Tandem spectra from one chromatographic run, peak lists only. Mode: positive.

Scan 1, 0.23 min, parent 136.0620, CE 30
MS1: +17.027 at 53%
61.888 <0.02>
136.062 <1.00>

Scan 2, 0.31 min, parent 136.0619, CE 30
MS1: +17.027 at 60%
82.060 <0.03>
136.062 <1.00>

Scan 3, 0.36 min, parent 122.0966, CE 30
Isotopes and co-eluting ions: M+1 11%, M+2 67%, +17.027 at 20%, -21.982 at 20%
107.073 <0.01>
122.097 <1.00>

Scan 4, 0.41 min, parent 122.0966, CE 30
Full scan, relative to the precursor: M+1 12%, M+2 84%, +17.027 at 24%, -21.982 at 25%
79.055 <0.01>
122.097 <1.00>

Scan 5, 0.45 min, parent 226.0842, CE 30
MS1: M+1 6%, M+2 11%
60.070 <1.00>

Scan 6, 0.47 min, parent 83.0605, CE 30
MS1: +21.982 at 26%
55.055 <0.02>
83.060 <1.00>

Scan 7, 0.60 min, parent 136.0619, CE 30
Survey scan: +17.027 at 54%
65.882 <0.03>
136.062 <1.00>

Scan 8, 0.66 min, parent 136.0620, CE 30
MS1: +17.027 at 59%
117.799 <0.03>
136.062 <1.00>

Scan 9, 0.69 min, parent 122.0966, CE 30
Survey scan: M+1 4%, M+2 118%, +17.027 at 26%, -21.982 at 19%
64.656 <0.01>
122.097 <1.00>

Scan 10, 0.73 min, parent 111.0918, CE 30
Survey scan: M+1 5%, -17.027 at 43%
70.065 <0.10>
111.092 <1.00>

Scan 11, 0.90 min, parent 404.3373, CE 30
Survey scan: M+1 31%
129.019 <0.31>
171.138 <0.16>
214.170 <1.00>
241.072 <0.14>

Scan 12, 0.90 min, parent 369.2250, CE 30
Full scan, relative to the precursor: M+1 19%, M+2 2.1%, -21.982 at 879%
327.080 <0.01>
369.225 <1.00>

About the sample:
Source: Arabidopsis thaliana
MS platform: Thermo Q Exactive HF hybrid Orbitrap
Material: plant tissue
Method: HILIC amide, positive mode
Project: Arabidopsis Nit1 knockout metabolomics
Repository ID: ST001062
